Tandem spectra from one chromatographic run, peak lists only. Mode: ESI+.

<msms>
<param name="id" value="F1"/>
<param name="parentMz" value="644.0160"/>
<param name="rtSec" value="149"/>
<productMz>282.938 337.111 368.892 391.008 415.130 456.883 462.176 470.845 471.163 483.061 490.894 530.933 543.411 602.015 629.898 631.849 641.000 644.016</productMz>
<height>8.0 8.0 10.7 9.3 9.3 7.7 7.5 8.5 8.0 10.7 8.8 8.0 8.3 8.8 11.5 8.3 11.2 100.0</height>
</msms>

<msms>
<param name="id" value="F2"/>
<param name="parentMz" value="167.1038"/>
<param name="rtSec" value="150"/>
<productMz>80.047 84.961 102.970 116.968 125.986 131.007 138.990 139.023 143.995 149.010 158.039 162.012 162.990 167.105</productMz>
<height>6.4 100.0 6.1 6.6 30.1 14.8 5.4 8.7 24.0 14.5 7.1 17.6 4.3 31.4</height>
</msms>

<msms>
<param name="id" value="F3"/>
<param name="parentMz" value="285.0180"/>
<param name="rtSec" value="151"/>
<productMz>92.050 103.072 108.046 122.068 130.016 147.027 155.980 156.009 157.009 166.172 185.068 205.113 227.198 238.904 241.981 256.125 260.943 285.018</productMz>
<height>21.7 3.6 7.5 5.6 8.9 3.7 6.8 100.0 7.8 4.5 4.4 3.8 4.2 3.7 3.7 4.4 4.0 52.4</height>
</msms>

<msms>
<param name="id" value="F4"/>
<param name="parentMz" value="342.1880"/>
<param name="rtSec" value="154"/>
<productMz>81.063 134.096 136.111 158.054 176.069 186.051 189.081 200.070 205.072 208.996 215.076 218.079 243.107 298.141 312.159 323.170 324.176 342.188</productMz>
<height>6.1 8.2 73.6 7.5 14.6 8.4 6.7 17.4 12.5 5.4 8.8 5.4 10.0 7.5 6.4 20.6 6.0 100.0</height>
</msms>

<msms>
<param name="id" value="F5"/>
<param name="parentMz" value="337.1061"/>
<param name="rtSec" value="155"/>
<productMz>136.053 136.111 137.987 139.049 148.076 165.070 174.059 175.063 176.071 201.044 202.047 238.135 262.007 265.206 268.274 289.060 304.670 323.183</productMz>
<height>46.8 50.0 51.6 54.8 46.8 46.8 50.0 79.0 48.4 59.7 64.5 48.4 46.8 58.1 50.0 85.5 58.1 100.0</height>
</msms>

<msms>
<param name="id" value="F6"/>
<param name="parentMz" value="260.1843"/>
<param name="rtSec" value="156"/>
<productMz>85.016 85.029 117.053 149.012 151.002 155.971 168.027 186.985 192.111 201.107 202.107 202.924 202.986 218.969 219.941 237.037 257.264 260.183</productMz>
<height>6.5 34.5 5.9 25.1 7.1 10.4 6.2 8.2 10.4 11.9 5.9 5.9 6.2 8.5 5.6 6.5 9.6 100.0</height>
</msms>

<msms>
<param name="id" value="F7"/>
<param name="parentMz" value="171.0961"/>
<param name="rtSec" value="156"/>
<productMz>82.068 108.074 125.096 127.067 128.021 129.998 130.010 132.002 133.972 148.014 149.934 150.012 153.060 160.069 162.053 168.021 171.096</productMz>
<height>5.6 5.1 5.6 5.6 6.5 5.8 6.2 4.9 6.0 5.6 5.3 21.8 4.7 12.9 4.5 3.8 100.0</height>
</msms>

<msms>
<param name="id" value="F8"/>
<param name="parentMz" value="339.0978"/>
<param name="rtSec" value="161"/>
<productMz>116.971 121.028 128.056 136.113 170.069 174.050 190.084 194.123 212.005 247.022 276.889 293.123 294.098 303.196 304.149 322.101 327.155 337.105</productMz>
<height>7.8 34.5 18.1 18.1 8.6 8.9 10.6 8.1 12.3 12.8 8.1 12.3 9.5 13.6 8.9 9.7 8.9 100.0</height>
</msms>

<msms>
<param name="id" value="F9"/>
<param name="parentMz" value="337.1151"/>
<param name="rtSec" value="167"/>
<productMz>121.021 152.989 174.056 183.113 217.033 220.947 221.032 229.919 235.223 250.017 281.171 284.967 288.106 293.156 304.070 308.054 314.195 322.224</productMz>
<height>54.0 70.0 52.0 52.0 52.0 76.0 60.0 58.0 64.0 60.0 66.0 58.0 72.0 62.0 58.0 100.0 62.0 76.0</height>
</msms>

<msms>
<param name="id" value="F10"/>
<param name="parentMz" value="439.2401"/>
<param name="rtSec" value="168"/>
<productMz>133.044 146.861 147.022 147.044 159.121 204.099 205.106 226.121 237.064 275.171 292.196 292.271 348.316 364.916 382.819 391.666 404.916 420.068</productMz>
<height>9.8 13.4 10.5 100.0 11.8 66.7 13.4 14.4 9.5 19.0 55.9 9.5 9.8 9.8 11.1 10.1 11.4 11.4</height>
</msms>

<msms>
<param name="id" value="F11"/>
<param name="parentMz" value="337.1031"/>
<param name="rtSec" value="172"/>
<productMz>86.102 120.080 136.935 147.035 194.839 215.075 229.938 233.165 244.980 266.102 268.154 283.026 298.926 314.160 315.352 319.144 331.211 337.103</productMz>
<height>5.1 11.1 4.0 4.3 4.1 4.0 7.4 8.1 4.5 4.5 4.9 8.1 5.8 4.5 6.6 5.3 4.0 100.0</height>
</msms>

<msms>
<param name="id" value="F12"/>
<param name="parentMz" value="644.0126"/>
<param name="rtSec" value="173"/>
<productMz>169.065 198.089 282.955 316.390 342.249 379.422 387.229 405.251 446.996 493.479 568.279 577.736 579.185 599.145 602.024 622.027 642.044 644.012</productMz>
<height>6.0 7.0 9.4 8.2 7.2 7.2 7.2 6.2 7.0 13.0 7.2 9.1 8.2 6.5 8.9 7.0 8.4 100.0</height>
</msms>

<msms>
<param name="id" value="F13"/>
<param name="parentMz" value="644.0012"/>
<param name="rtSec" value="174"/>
<productMz>86.094 138.054 191.956 227.184 236.108 286.967 371.868 404.007 439.485 458.008 494.531 578.720 580.529 602.327 607.319 614.578 641.514 644.010</productMz>
<height>8.3 19.0 11.3 15.1 8.9 8.0 8.3 8.3 8.6 11.9 8.3 11.3 10.7 9.2 8.9 10.1 11.3 100.0</height>
</msms>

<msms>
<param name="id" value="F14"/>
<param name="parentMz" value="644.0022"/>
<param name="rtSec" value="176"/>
<productMz>322.921 340.015 384.860 409.068 413.079 452.857 459.841 470.483 475.915 476.885 519.964 541.409 562.559 586.392 601.936 629.633 640.976 644.010</productMz>
<height>10.4 6.8 7.3 7.3 7.8 8.7 5.9 6.4 6.1 5.6 5.9 5.4 6.4 6.4 6.1 7.1 10.6 100.0</height>
</msms>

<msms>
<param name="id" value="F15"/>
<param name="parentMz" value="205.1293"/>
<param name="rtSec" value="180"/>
<productMz>105.001 105.035 114.975 130.065 149.008 150.100 162.935 163.007 166.997 168.950 178.119 183.015 195.058 197.011 203.051 205.128</productMz>
<height>7.7 5.1 6.7 6.9 5.7 8.5 6.7 9.0 4.4 4.9 24.7 6.4 8.2 10.8 5.7 100.0</height>
</msms>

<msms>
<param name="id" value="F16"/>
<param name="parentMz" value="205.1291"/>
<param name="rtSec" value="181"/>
<productMz>115.954 129.982 144.985 145.002 145.063 158.999 163.009 167.023 178.118 179.124 181.017 183.007 190.009 196.125 197.108 202.025 203.084 205.129</productMz>
<height>1.3 1.5 1.7 1.3 1.7 1.8 1.5 2.2 16.0 1.9 1.7 1.6 1.5 1.9 2.3 2.2 2.0 100.0</height>
</msms>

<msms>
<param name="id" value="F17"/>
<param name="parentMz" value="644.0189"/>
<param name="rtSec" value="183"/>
<productMz>146.064 176.024 193.039 256.127 310.830 362.891 383.196 414.020 433.895 434.088 470.037 488.908 523.380 564.034 587.578 623.062 623.336 641.003</productMz>
<height>61.5 61.5 74.3 64.1 74.3 79.5 76.9 69.2 89.7 76.9 69.2 74.3 100.0 87.2 71.8 76.9 69.2 76.9</height>
</msms>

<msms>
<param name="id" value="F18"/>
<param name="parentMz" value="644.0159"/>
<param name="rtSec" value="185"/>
<productMz>145.995 243.989 251.157 294.114 382.751 452.738 483.326 541.969 543.589 562.018 586.986 602.294 607.449 616.476 640.134 641.004 642.350 644.007</productMz>
<height>7.2 8.7 8.7 6.5 9.6 6.8 6.8 6.8 7.2 7.4 7.2 7.0 7.9 10.0 7.2 9.2 6.8 100.0</height>
</msms>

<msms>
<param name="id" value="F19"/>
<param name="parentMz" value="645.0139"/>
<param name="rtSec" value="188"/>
<productMz>88.038 213.049 336.115 356.003 361.985 417.077 423.091 444.856 515.981 517.486 526.024 548.987 554.214 574.491 576.633 579.172 612.281 622.020</productMz>
<height>58.3 50.0 58.3 54.2 52.1 70.9 58.3 64.6 68.8 81.3 58.3 81.3 64.6 60.4 100.0 68.8 58.3 64.6</height>
</msms>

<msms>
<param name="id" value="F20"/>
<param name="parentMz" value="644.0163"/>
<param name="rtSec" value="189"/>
<productMz>81.073 207.110 286.894 296.813 326.999 358.968 406.977 418.960 483.103 496.984 508.042 564.728 566.339 570.043 622.042 632.912 641.011 644.008</productMz>
<height>5.5 4.3 5.3 5.5 5.1 5.6 7.6 5.3 4.8 4.6 4.5 6.5 8.8 4.6 5.3 5.1 13.3 100.0</height>
</msms>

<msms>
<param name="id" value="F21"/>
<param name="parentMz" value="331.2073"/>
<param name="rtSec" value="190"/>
<productMz>105.038 121.104 149.061 151.073 158.994 191.121 230.117 243.126 251.729 256.992 265.092 271.040 275.018 299.930 315.858 328.252 329.192 331.205</productMz>
<height>7.1 9.1 15.0 5.4 6.1 7.6 5.9 8.1 11.1 6.9 6.1 5.7 6.6 6.9 5.7 5.9 11.8 100.0</height>
</msms>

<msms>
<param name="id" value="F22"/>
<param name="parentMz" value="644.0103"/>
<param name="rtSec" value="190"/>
<productMz>140.108 254.906 256.007 260.039 265.961 323.042 353.001 409.002 429.008 453.934 461.062 479.491 509.159 519.015 541.011 602.027 611.334 644.009</productMz>
<height>5.8 5.8 6.9 9.2 9.4 9.6 6.7 6.3 6.9 7.2 6.5 6.7 5.8 6.0 6.5 6.5 6.3 100.0</height>
</msms>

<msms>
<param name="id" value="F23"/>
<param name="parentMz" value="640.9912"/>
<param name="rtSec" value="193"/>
<productMz>213.069 226.900 229.084 274.893 274.927 340.998 382.986 390.061 422.083 428.291 436.319 489.964 502.600 521.702 524.442 560.953 622.036 640.999</productMz>
<height>30.6 38.8 45.9 30.6 41.2 31.8 34.1 37.6 30.6 37.6 30.6 34.1 43.5 32.9 35.3 35.3 40.0 100.0</height>
</msms>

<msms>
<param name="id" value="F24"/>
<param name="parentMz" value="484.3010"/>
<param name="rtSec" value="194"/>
<productMz>131.001 156.071 156.092 169.018 182.120 238.788 299.137 322.159 333.168 366.154 384.025 414.168 438.299 439.854 457.449 474.011 477.468 484.304</productMz>
<height>16.9 15.5 11.2 13.5 11.5 29.4 9.5 9.8 10.8 11.2 11.2 9.5 12.2 13.2 11.2 13.5 9.5 100.0</height>
</msms>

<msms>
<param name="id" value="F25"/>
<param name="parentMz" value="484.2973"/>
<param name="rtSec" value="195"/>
<productMz>143.105 143.990 146.081 154.021 223.050 257.955 281.042 299.992 345.960 389.107 404.136 418.898 447.144 448.110 456.051 476.197 481.431 484.299</productMz>
<height>8.2 10.4 7.6 7.6 8.4 8.7 7.4 8.4 8.4 9.3 7.9 8.2 7.9 9.8 9.0 8.2 9.3 100.0</height>
</msms>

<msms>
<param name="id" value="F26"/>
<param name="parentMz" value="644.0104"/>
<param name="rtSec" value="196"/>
<productMz>143.053 203.003 211.096 266.928 323.944 330.765 333.107 374.974 396.158 422.337 456.661 461.017 574.435 578.426 602.024 641.001 641.332 644.009</productMz>
<height>8.3 7.1 5.4 9.5 5.6 6.9 6.9 6.9 6.5 7.7 6.9 6.7 6.5 5.8 6.9 9.7 7.3 100.0</height>
</msms>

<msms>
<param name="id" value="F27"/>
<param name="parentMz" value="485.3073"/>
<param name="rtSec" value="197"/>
<productMz>110.071 125.989 131.001 191.040 250.916 285.101 301.840 308.937 342.820 343.964 356.935 369.934 383.408 399.034 445.209 454.507 468.232 485.304</productMz>
<height>95.5 88.9 93.3 68.9 62.2 71.1 68.9 68.9 64.4 66.6 84.4 73.3 66.6 71.1 86.7 88.9 64.4 100.0</height>
</msms>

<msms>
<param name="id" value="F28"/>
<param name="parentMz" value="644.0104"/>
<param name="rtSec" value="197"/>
<productMz>157.138 167.007 194.094 221.011 271.087 318.999 331.919 334.167 353.866 360.795 368.027 440.293 457.074 501.008 509.110 519.186 559.125 644.011</productMz>
<height>10.6 10.3 9.0 9.3 9.0 15.6 9.0 9.0 8.6 9.0 8.6 14.3 9.0 9.3 9.3 11.0 10.0 100.0</height>
</msms>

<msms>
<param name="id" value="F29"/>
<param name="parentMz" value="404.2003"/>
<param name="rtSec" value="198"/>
<productMz>130.979 140.075 184.110 185.022 190.005 190.994 203.980 208.097 210.015 229.038 257.980 281.941 322.127 331.993 344.183 351.816 369.021 404.201</productMz>
<height>9.1 8.4 8.8 8.4 9.7 12.0 10.4 9.4 9.7 11.7 10.4 13.6 10.1 9.7 32.8 11.4 15.9 100.0</height>
</msms>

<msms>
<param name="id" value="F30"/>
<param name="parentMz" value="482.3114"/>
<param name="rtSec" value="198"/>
<productMz>135.111 152.076 156.075 159.120 215.025 335.230 354.849 382.325 407.117 410.267 411.276 413.452 420.294 428.278 429.278 446.292 464.295 466.291</productMz>
<height>46.7 36.7 48.9 41.1 35.5 47.8 51.1 51.1 40.0 87.8 100.0 38.9 38.9 68.9 50.0 92.2 41.1 37.8</height>
</msms>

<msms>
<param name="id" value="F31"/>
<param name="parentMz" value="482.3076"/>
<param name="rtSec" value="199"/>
<productMz>76.042 89.067 166.068 180.184 197.136 313.224 317.234 335.236 393.416 402.051 410.270 423.055 428.285 431.808 446.293 447.293 457.051 471.263</productMz>
<height>90.7 74.1 61.1 90.7 61.1 59.3 68.5 64.8 57.4 85.2 72.2 79.6 100.0 83.3 94.4 77.8 59.3 66.7</height>
</msms>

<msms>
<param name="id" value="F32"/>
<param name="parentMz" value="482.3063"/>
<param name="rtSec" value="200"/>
<productMz>169.023 189.011 211.054 247.930 259.170 276.977 312.079 314.079 335.184 346.796 409.743 415.501 420.284 428.276 429.290 437.365 438.294 444.289</productMz>
<height>51.4 44.3 40.0 40.0 38.6 44.3 41.4 42.8 67.1 42.8 42.8 41.4 57.1 100.0 80.0 41.4 68.6 47.1</height>
</msms>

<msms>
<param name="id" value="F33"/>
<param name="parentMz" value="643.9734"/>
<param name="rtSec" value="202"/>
<productMz>84.084 135.005 311.179 341.205 354.152 470.969 490.764 493.424 513.277 529.004 570.718 571.000 587.142 596.766 624.004 639.396 641.013 641.507</productMz>
<height>63.1 65.2 67.4 71.8 58.7 69.6 60.9 67.4 71.8 71.8 71.8 65.2 74.0 71.8 58.7 71.8 100.0 60.9</height>
</msms>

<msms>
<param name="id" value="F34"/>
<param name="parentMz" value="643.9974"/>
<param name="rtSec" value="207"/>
<productMz>151.069 220.109 243.015 254.000 263.069 291.115 378.997 389.933 406.937 471.321 471.737 476.191 488.341 493.579 495.545 499.451 622.017 641.008</productMz>
<height>59.6 72.3 61.7 68.0 59.6 61.7 61.7 95.7 63.8 74.4 68.0 70.2 59.6 61.7 70.2 61.7 74.4 100.0</height>
</msms>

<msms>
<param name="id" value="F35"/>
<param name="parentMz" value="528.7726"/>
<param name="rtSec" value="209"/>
<productMz>100.080 131.096 155.036 157.100 161.126 235.023 253.042 257.007 328.099 330.902 362.922 380.028 430.029 460.097 470.010 470.952 519.783 528.770</productMz>
<height>8.8 8.1 6.2 6.6 9.9 7.0 7.0 6.4 6.8 6.4 7.3 6.4 7.5 9.0 8.8 11.9 6.6 100.0</height>
</msms>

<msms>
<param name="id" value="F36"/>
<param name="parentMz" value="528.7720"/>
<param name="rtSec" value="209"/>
<productMz>131.082 204.087 273.228 289.099 290.262 304.196 316.735 398.137 414.926 457.093 457.174 478.091 496.570 498.160 507.044 520.264 520.501 528.771</productMz>
<height>3.7 4.2 5.7 3.7 4.4 3.8 3.8 5.1 4.4 5.9 4.4 3.8 5.3 3.7 4.8 3.8 6.2 100.0</height>
</msms>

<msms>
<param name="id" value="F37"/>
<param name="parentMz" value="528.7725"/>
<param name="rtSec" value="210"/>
<productMz>109.065 129.107 262.952 326.257 350.977 351.176 352.233 356.997 370.166 393.029 412.268 446.283 451.908 505.535 506.739 507.553 527.145 528.774</productMz>
<height>3.6 3.7 6.6 4.0 4.8 4.0 3.9 5.1 6.4 3.6 5.7 3.7 4.9 4.4 3.7 4.1 4.8 100.0</height>
</msms>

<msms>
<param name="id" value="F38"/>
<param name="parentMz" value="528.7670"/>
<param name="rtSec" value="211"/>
<productMz>84.058 210.094 210.886 286.094 355.754 391.434 406.955 410.260 412.277 416.195 446.405 454.957 481.025 491.316 496.230 510.692 525.273 528.774</productMz>
<height>8.3 9.1 12.4 9.9 8.3 9.7 11.0 10.5 12.9 13.2 8.1 9.1 14.8 10.8 8.3 11.8 9.1 100.0</height>
</msms>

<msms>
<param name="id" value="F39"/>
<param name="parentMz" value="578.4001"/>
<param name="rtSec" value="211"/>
<productMz>167.095 228.123 255.215 256.215 260.130 349.078 367.075 409.928 416.951 430.818 502.183 503.058 534.073 557.248 560.406 561.388 575.533 578.400</productMz>
<height>10.4 9.0 9.6 11.5 7.9 10.9 10.7 8.5 9.3 8.7 11.5 9.8 8.5 8.5 9.3 8.2 11.2 100.0</height>
</msms>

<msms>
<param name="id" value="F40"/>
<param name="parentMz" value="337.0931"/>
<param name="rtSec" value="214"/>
<productMz>99.045 116.053 149.011 158.081 227.045 249.029 251.942 262.092 268.845 271.090 271.113 282.957 297.961 298.966 300.180 315.132 319.115 326.911</productMz>
<height>46.1 78.8 40.4 61.5 59.6 46.1 61.5 42.3 71.1 57.7 100.0 67.3 42.3 42.3 42.3 59.6 48.1 42.3</height>
</msms>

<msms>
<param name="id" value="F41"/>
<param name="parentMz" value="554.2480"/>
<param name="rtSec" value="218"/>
<productMz>167.029 195.146 212.847 215.065 247.941 357.045 417.052 437.265 476.214 480.209 481.246 510.292 517.731 530.599 536.235 537.260 540.229 554.247</productMz>
<height>8.6 10.4 9.2 8.4 9.2 9.5 12.1 10.1 8.4 9.5 10.7 9.2 9.2 8.4 21.0 19.3 10.1 100.0</height>
</msms>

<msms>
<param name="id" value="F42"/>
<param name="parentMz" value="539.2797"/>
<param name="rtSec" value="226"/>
<productMz>133.071 148.000 313.064 344.286 359.232 371.110 377.245 413.251 413.289 484.244 484.267 502.235 502.271 503.263 504.265 520.267 521.269 539.279</productMz>
<height>24.5 100.0 24.5 24.5 51.1 25.9 42.5 61.9 25.9 25.2 34.5 41.0 33.1 56.1 31.7 84.2 28.1 80.6</height>
</msms>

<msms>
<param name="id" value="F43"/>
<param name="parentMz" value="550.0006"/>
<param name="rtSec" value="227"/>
<productMz>89.061 91.078 123.080 133.082 177.110 218.985 221.137 332.075 452.279 484.998 495.579 500.214 501.221 518.228 536.229 537.238 546.954 547.317</productMz>
<height>20.0 16.5 15.0 21.0 20.5 21.0 23.5 17.0 25.5 16.5 20.5 100.0 34.0 66.0 55.0 19.5 22.0 25.0</height>
</msms>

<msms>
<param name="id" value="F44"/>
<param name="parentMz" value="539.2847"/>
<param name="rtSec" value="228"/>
<productMz>148.002 338.166 395.254 396.150 413.259 414.265 456.967 458.222 484.252 485.250 486.242 494.580 502.257 503.256 520.277 525.264 536.232 539.279</productMz>
<height>100.0 24.6 82.6 24.0 80.3 27.0 24.6 23.4 64.7 40.1 24.6 27.0 67.7 28.8 85.0 25.2 34.1 59.9</height>
</msms>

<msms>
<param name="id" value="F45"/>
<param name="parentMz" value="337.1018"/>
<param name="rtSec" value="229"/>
<productMz>95.061 125.056 157.067 162.109 208.014 220.105 248.043 277.120 291.005 292.135 293.160 294.933 295.148 302.069 307.147 328.667 329.177 337.104</productMz>
<height>5.6 6.5 6.5 5.8 5.3 6.0 6.3 5.3 5.8 7.9 7.4 6.0 5.3 6.5 5.8 5.8 8.4 100.0</height>
</msms>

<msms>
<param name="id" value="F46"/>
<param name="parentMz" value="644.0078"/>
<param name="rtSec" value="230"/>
<productMz>143.111 194.905 317.905 337.209 366.120 479.970 509.169 526.243 529.848 549.782 554.236 555.255 588.883 622.051 639.934 641.003 641.479 644.007</productMz>
<height>5.5 5.8 5.3 6.2 5.2 5.0 6.3 6.8 6.0 5.2 27.1 7.2 5.3 5.3 7.7 11.6 7.5 100.0</height>
</msms>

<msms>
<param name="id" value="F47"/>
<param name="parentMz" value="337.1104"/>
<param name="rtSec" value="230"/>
<productMz>85.068 123.075 205.125 208.997 213.964 217.118 221.015 233.026 251.151 271.829 275.232 293.050 295.174 299.045 308.944 318.168 331.214 335.174</productMz>
<height>83.3 86.7 100.0 90.0 80.0 83.3 70.0 63.3 96.7 83.3 83.3 80.0 70.0 66.7 66.7 90.0 76.7 80.0</height>
</msms>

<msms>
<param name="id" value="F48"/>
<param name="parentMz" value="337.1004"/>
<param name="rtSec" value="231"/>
<productMz>81.035 127.050 136.987 145.098 149.060 153.089 182.990 196.136 207.023 223.063 256.947 267.056 292.053 297.059 313.045 331.217 335.181 337.105</productMz>
<height>5.8 7.4 6.0 7.4 5.5 8.8 5.5 6.9 5.5 5.5 7.6 7.6 8.1 5.8 6.2 19.6 6.7 100.0</height>
</msms>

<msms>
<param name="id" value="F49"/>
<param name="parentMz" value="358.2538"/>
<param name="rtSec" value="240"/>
<productMz>83.055 85.031 119.086 127.071 154.124 163.077 176.938 206.914 219.142 229.914 259.994 277.106 286.943 323.263 337.013 338.835 347.023 356.267</productMz>
<height>56.0 100.0 46.0 52.0 52.0 50.0 48.0 50.0 56.0 50.0 64.0 48.0 68.0 72.0 56.0 60.0 74.0 64.0</height>
</msms>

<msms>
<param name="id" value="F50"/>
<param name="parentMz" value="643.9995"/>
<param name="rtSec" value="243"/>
<productMz>225.072 267.198 287.142 326.913 366.866 412.982 436.907 461.966 495.039 519.578 524.256 533.681 562.719 583.587 593.193 619.358 623.752 641.490</productMz>
<height>64.3 67.8 66.1 50.0 57.1 50.0 53.6 58.9 57.1 62.5 100.0 64.3 60.7 62.5 55.3 62.5 57.1 55.3</height>
</msms>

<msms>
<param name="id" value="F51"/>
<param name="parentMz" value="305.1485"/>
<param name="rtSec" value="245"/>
<productMz>97.060 98.978 126.971 138.127 148.895 158.992 189.109 195.069 235.090 252.133 254.073 261.110 264.992 272.143 274.052 274.939 288.146 305.153</productMz>
<height>10.6 8.9 10.2 8.6 8.6 9.2 14.9 8.6 11.9 10.9 10.6 10.9 8.6 8.6 8.9 8.6 8.3 100.0</height>
</msms>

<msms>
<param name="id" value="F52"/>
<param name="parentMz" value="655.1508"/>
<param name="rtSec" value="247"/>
<productMz>80.055 111.074 124.082 131.072 133.085 165.085 177.113 199.127 204.084 221.139 243.151 279.845 284.102 354.227 430.302 504.259 590.014 653.326</productMz>
<height>15.8 16.8 18.0 16.5 100.0 16.1 56.6 25.0 18.4 21.2 34.5 12.3 12.0 12.3 11.7 13.3 15.2 13.9</height>
</msms>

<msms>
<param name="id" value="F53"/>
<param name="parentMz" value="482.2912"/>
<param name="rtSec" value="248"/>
<productMz>84.960 119.083 126.024 133.103 156.079 164.153 184.069 201.166 201.994 242.100 306.025 354.052 399.199 416.948 440.088 464.286 465.276 480.259</productMz>
<height>9.3 13.3 11.0 9.6 10.0 9.6 9.6 12.6 9.3 9.6 11.0 9.3 9.6 9.6 9.3 100.0 18.9 9.6</height>
</msms>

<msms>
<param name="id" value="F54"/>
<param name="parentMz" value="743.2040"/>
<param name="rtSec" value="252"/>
<productMz>89.062 102.069 115.076 117.091 124.079 133.085 146.098 155.101 164.097 177.110 199.121 219.126 221.139 232.126 243.151 265.161 295.177 741.670</productMz>
<height>100.0 20.6 13.8 18.8 20.6 77.6 21.5 20.9 22.1 68.2 22.9 18.2 28.8 26.5 20.9 18.5 13.8 16.8</height>
</msms>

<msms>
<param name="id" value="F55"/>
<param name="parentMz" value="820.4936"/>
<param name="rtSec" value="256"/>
<productMz>80.058 87.046 89.042 89.061 102.069 124.078 131.072 133.085 146.091 168.106 177.111 190.116 199.125 221.137 265.160 395.224 527.998 818.726</productMz>
<height>29.1 45.2 20.2 100.0 32.2 22.3 24.7 99.7 22.9 33.6 60.9 25.7 46.6 74.3 37.0 21.2 19.2 17.1</height>
</msms>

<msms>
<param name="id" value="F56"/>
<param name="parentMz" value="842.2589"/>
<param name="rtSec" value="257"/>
<productMz>80.057 89.061 102.069 124.080 131.072 133.086 146.091 155.096 168.103 177.113 190.123 199.122 207.055 221.138 243.147 265.162 309.187 611.144</productMz>
<height>26.4 100.0 23.9 44.2 21.7 83.0 28.0 21.7 20.9 36.3 27.5 23.9 16.5 50.8 33.0 28.0 18.4 13.7</height>
</msms>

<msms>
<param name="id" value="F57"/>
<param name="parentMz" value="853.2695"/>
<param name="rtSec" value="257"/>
<productMz>87.047 89.062 113.058 115.076 124.079 131.068 133.087 155.099 168.960 177.111 199.121 221.115 221.139 243.140 265.162 309.186 571.324 771.461</productMz>
<height>18.0 100.0 19.3 11.2 18.8 20.6 75.6 30.7 14.7 43.1 19.8 12.9 32.2 15.2 23.1 17.0 13.5 11.9</height>
</msms>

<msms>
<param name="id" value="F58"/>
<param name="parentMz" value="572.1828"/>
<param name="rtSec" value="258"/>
<productMz>80.056 87.045 89.061 102.068 117.087 124.081 133.084 134.090 144.077 146.092 155.098 168.106 177.110 188.101 190.118 199.124 221.136 265.165</productMz>
<height>31.7 24.0 100.0 27.1 7.6 61.9 97.4 7.3 19.3 32.1 25.3 19.1 39.1 12.4 9.9 20.4 25.9 10.4</height>
</msms>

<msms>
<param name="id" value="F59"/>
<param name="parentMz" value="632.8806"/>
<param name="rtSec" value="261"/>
<productMz>80.056 87.046 89.061 102.068 117.089 124.080 131.068 133.084 144.075 146.093 155.099 168.104 177.109 190.118 199.122 221.135 232.126 265.161</productMz>
<height>25.2 18.6 72.1 25.1 7.9 50.0 7.8 100.0 10.9 41.5 20.4 19.1 57.8 9.9 17.6 31.0 11.2 13.4</height>
</msms>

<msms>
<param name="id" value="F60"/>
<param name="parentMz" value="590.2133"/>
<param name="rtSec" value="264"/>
<productMz>80.056 89.061 102.067 117.091 124.081 133.085 144.078 146.092 155.098 166.088 168.105 177.110 188.100 199.123 221.136 232.125 233.063 265.158</productMz>
<height>42.4 100.0 27.0 19.0 52.6 99.9 21.0 25.7 25.2 14.9 17.8 71.1 23.3 13.1 18.8 11.9 10.7 16.6</height>
</msms>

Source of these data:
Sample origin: Homo sapiens
MS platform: impact
Study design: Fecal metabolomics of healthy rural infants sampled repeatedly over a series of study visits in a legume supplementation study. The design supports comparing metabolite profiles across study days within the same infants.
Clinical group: healthy
Method: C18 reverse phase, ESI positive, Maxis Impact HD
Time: day 18
Material: feces
Extract: ethanol-water (9:1)
Title: Malawi Legume Study
